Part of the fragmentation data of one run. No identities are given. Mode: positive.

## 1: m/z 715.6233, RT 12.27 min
| Peak m/z | int |
| ---: | ---: |
| 195.0990 | 0.008 |
| 713.6098 | 0.020 |
| 715.6226 | 1.000 |

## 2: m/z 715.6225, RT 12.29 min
| Peak m/z | int |
| ---: | ---: |
| 195.0963 | 0.010 |
| 437.2304 | 0.011 |
| 713.6055 | 0.028 |
| 715.6227 | 1.000 |

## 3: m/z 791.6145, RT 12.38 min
| Peak m/z | int |
| ---: | ---: |
| 173.9879 | 0.027 |
| 215.9943 | 0.015 |
| 655.5255 | 0.053 |
| 656.5315 | 0.035 |
| 789.6010 | 0.227 |
| 791.6183 | 1.000 |

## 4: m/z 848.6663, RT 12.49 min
| Peak m/z | int |
| ---: | ---: |
| 215.9960 | 0.020 |
| 848.6605 | 1.000 |

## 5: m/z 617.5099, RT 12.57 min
| Peak m/z | int |
| ---: | ---: |
| 393.9680 | 0.065 |
| 455.9911 | 0.048 |
| 475.9955 | 0.048 |
| 477.9859 | 0.046 |
| 540.0104 | 0.112 |
| 614.5539 | 0.051 |
| 617.5131 | 1.000 |

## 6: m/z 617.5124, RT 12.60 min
| Peak m/z | int |
| ---: | ---: |
| 540.0025 | 0.072 |
| 558.0145 | 0.043 |
| 615.4756 | 0.043 |
| 617.5119 | 1.000 |

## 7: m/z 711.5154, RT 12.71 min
| Peak m/z | int |
| ---: | ---: |
| 90.9757 | 0.031 |
| 643.5290 | 1.000 |
| 644.5311 | 0.470 |
| 645.5351 | 0.122 |

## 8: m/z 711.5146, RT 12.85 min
| Peak m/z | int |
| ---: | ---: |
| 90.9764 | 0.024 |
| 339.2886 | 0.026 |
| 643.5295 | 1.000 |
| 644.5297 | 0.465 |
| 645.5326 | 0.110 |
| 646.5465 | 0.025 |
| 709.5727 | 0.035 |

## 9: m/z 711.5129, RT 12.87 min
| Peak m/z | int |
| ---: | ---: |
| 90.9758 | 0.037 |
| 643.5281 | 1.000 |
| 644.5300 | 0.494 |
| 645.5363 | 0.145 |
| 646.5305 | 0.031 |
| 709.5691 | 0.036 |

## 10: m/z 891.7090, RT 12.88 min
| Peak m/z | int |
| ---: | ---: |
| 643.5319 | 0.013 |
| 769.5787 | 0.010 |
| 889.6833 | 0.014 |
| 891.7049 | 1.000 |

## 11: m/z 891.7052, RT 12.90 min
| Peak m/z | int |
| ---: | ---: |
| 497.3311 | 0.009 |
| 643.5385 | 0.009 |
| 644.5253 | 0.009 |
| 769.5518 | 0.009 |
| 770.5743 | 0.008 |
| 889.6751 | 0.016 |
| 891.7063 | 1.000 |

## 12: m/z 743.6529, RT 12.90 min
| Peak m/z | int |
| ---: | ---: |
| 461.3188 | 0.014 |
| 678.5944 | 0.012 |
| 740.6161 | 0.011 |
| 741.6116 | 0.048 |
| 743.6519 | 1.000 |

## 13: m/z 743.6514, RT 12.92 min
| Peak m/z | int |
| ---: | ---: |
| 195.0991 | 0.005 |
| 461.3236 | 0.007 |
| 678.6050 | 0.018 |
| 679.6074 | 0.005 |
| 740.6094 | 0.006 |
| 741.6161 | 0.013 |
| 743.6522 | 1.000 |

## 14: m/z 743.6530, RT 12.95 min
| Peak m/z | int |
| ---: | ---: |
| 678.5986 | 0.026 |
| 679.6107 | 0.006 |
| 741.6094 | 0.008 |
| 743.6531 | 1.000 |

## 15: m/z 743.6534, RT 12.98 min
| Peak m/z | int |
| ---: | ---: |
| 678.5994 | 0.047 |
| 679.6038 | 0.015 |
| 743.6534 | 1.000 |

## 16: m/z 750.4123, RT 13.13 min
| Peak m/z | int |
| ---: | ---: |
| 295.8963 | 0.026 |
| 709.3827 | 1.000 |
| 710.3840 | 0.554 |
| 711.3818 | 0.572 |
| 712.3813 | 0.202 |
| 713.3895 | 0.056 |

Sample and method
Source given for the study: food metagenome
Instrument: maXis
Preparation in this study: Food samples extracted following Global FoodOmics protocol; analysed by untargeted LC-MS/MS on a maXis qTOF instrument; injection volume and dilution vary.
Sample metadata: method: dilution 1x; material: husk of betel nut
Title: GFOP - subsets - Qemistree
Keywords: food, global foodomics
